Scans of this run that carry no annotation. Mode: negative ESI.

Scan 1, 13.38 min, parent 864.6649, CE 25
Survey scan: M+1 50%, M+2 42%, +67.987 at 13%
|质荷比|相对强度 %|
|---:|---:|
|864.6688|100|
|828.6977|77|
|804.6285|74|
|91.8683|44|
|256.2347|44|
|862.4777|44|
|371.8110|44|
|339.3229|43|
|561.9496|41|

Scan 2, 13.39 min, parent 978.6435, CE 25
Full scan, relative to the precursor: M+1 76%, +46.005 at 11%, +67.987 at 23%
|质荷比|相对强度 %|
|---:|---:|
|112.9838|100|
|180.9708|11|
|743.4287|5|
|369.0338|5|
|751.7012|5|
|214.0291|5|
|324.2550|5|
|366.2853|5|
|147.9575|4|
|100.9083|4|

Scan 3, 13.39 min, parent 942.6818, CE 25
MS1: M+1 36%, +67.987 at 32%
|质荷比|相对强度 %|
|---:|---:|
|112.9838|100|
|126.9035|23|
|800.6664|19|
|144.8958|6|
|330.0901|6|
|413.2000|6|
|129.0100|5|
|360.8171|5|
|103.9132|5|

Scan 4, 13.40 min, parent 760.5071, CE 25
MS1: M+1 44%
|质荷比|相对强度 %|
|---:|---:|
|126.9032|100|

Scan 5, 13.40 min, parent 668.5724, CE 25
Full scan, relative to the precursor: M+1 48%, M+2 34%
|质荷比|相对强度 %|
|---:|---:|
|369.3336|100|
|608.9058|50|
|424.3764|49|
|171.0815|46|
|300.8981|46|
|191.9436|45|
|330.7293|43|
|187.0853|40|

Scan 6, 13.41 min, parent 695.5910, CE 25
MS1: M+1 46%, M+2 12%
|质荷比|相对强度 %|
|---:|---:|
|301.5336|100|
|189.7245|24|
|211.1431|23|
|211.4840|23|

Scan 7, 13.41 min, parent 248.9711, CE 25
|质荷比|相对强度 %|
|---:|---:|
|248.9714|100|
|112.9838|95|
|180.9109|6|
|136.9080|3|
|180.9720|2|

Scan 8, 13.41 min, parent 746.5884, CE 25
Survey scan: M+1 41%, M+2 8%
|质荷比|相对强度 %|
|---:|---:|
|112.9838|100|
|126.9034|12|
|700.4789|6|
|390.7130|3|
|418.2241|3|
|76.9986|3|

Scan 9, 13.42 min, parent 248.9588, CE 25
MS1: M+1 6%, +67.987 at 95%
|质荷比|相对强度 %|
|---:|---:|
|112.9838|100|
|180.9104|5|

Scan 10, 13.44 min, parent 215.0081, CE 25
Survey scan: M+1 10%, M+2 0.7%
|质荷比|相对强度 %|
|---:|---:|
|215.0079|100|
|214.9590|1|
|215.1273|1|
|215.0562|1|

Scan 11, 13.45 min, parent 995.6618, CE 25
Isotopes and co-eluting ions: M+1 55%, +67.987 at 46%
|质荷比|相对强度 %|
|---:|---:|
|112.9838|100|
|799.6643|19|
|180.9710|11|

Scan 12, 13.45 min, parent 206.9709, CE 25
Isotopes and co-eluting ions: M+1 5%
|质荷比|相对强度 %|
|---:|---:|
|162.9810|100|
|206.9708|49|
|118.9913|16|
|164.8936|8|
|121.0278|6|
|139.0051|2|

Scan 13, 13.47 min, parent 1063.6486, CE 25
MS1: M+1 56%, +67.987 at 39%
|质荷比|相对强度 %|
|---:|---:|
|112.9838|100|
|180.9714|10|
|248.9584|9|
|799.6573|4|

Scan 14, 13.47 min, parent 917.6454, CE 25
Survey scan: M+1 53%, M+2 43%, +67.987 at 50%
|质荷比|相对强度 %|
|---:|---:|
|102.9550|100|
|799.6656|25|
|766.5315|3|
|144.9033|3|
|81.0952|3|

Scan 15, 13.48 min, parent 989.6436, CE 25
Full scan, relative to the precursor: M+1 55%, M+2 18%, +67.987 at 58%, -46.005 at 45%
|质荷比|相对强度 %|
|---:|---:|
|174.9543|100|
|146.9591|26|
|118.9645|4|
|579.7523|3|
|168.9691|2|
|177.1252|2|
|173.9227|2|

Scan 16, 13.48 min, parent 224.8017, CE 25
|质荷比|相对强度 %|
|---:|---:|
|224.8016|100|
|126.9033|5|
|207.1004|1|
|91.9293|1|
|196.2259|1|
|181.1205|1|
|150.0680|1|
|202.8567|1|

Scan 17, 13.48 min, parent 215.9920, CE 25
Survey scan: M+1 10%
|质荷比|相对强度 %|
|---:|---:|
|215.9920|100|
|144.0070|2|

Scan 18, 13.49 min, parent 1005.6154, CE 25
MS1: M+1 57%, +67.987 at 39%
|质荷比|相对强度 %|
|---:|---:|
|146.9366|100|
|190.9268|59|
|267.9659|54|
|102.9469|43|
|899.5966|36|
|615.3564|21|
|78.9573|17|
|661.3537|11|
|698.2006|10|
|497.3844|9|

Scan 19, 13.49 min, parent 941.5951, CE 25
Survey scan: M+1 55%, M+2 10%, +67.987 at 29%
|质荷比|相对强度 %|
|---:|---:|
|799.6671|100|
|126.9033|90|
|168.0415|19|
|304.2343|9|
|170.1344|5|
|303.2327|5|
|267.8021|5|
|447.7061|4|
|105.0150|4|
|426.7430|4|

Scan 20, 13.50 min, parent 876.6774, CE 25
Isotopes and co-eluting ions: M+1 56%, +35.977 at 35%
|质荷比|相对强度 %|
|---:|---:|
|799.6654|100|
|303.2277|20|
|281.0003|20|
|783.7841|19|
|350.0302|19|
|537.5499|18|
|294.8350|15|

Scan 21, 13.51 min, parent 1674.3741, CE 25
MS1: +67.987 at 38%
|质荷比|相对强度 %|
|---:|---:|
|799.6652|100|
|301.5577|10|
|168.0406|4|
|301.5162|3|
|859.6746|3|
|78.9572|3|
|88.8514|3|

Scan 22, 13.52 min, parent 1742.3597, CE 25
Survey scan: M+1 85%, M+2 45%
|质荷比|相对强度 %|
|---:|---:|
|112.9839|100|
|799.6665|47|
|227.3924|15|
|301.5338|12|
|1339.2479|9|
|315.2251|9|
|345.4321|8|
|98.2688|8|
|75.9365|7|
|101.2036|7|

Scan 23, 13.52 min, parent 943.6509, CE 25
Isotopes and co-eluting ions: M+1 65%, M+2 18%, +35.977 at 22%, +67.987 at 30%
|质荷比|相对强度 %|
|---:|---:|
|799.6638|100|
|126.9033|35|
|801.6766|31|
|128.9577|26|
|800.6662|14|
|168.0415|12|
|758.3115|7|
|846.7688|7|
|830.6328|7|

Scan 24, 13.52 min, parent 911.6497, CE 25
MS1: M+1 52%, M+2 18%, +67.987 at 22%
|质荷比|相对强度 %|
|---:|---:|
|96.9584|100|
|79.9553|4|
|110.9377|3|
|116.8708|3|
|82.0863|2|

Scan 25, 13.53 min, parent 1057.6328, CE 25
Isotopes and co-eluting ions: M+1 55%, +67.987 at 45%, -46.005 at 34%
|质荷比|相对强度 %|
|---:|---:|
|174.9541|100|
|242.9410|15|
|146.9592|12|
|543.7874|5|
|246.7722|5|
|862.3901|5|
|110.9304|4|
|97.1316|4|
|84.8868|4|

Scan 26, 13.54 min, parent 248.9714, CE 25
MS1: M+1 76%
|质荷比|相对强度 %|
|---:|---:|
|248.9713|100|
|112.9838|12|

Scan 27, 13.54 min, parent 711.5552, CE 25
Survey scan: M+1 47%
|质荷比|相对强度 %|
|---:|---:|
|665.6313|100|
|197.2190|54|
|281.2488|53|
|99.9878|38|

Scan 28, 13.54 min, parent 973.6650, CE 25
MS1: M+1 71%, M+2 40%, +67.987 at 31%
|质荷比|相对强度 %|
|---:|---:|
|158.9766|100|
|130.9816|40|
|115.9191|9|
|454.0288|7|
|488.1224|7|
|727.7056|7|
|209.9336|6|
|115.0394|5|

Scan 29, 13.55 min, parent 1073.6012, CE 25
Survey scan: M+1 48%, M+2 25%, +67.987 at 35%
|质荷比|相对强度 %|
|---:|---:|
|112.9839|100|
|146.9367|75|
|190.9267|65|
|174.9540|34|
|351.7871|20|
|902.5297|19|
|146.9238|16|

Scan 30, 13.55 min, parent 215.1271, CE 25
|质荷比|相对强度 %|
|---:|---:|
|215.0078|100|
|215.0573|1|
|215.0466|1|
|214.9594|1|
|215.1264|1|

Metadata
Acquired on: Thermo Q Exactive Plus Orbitrap
Method: negative mode, reversed phase C18
Run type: pooled QC
Run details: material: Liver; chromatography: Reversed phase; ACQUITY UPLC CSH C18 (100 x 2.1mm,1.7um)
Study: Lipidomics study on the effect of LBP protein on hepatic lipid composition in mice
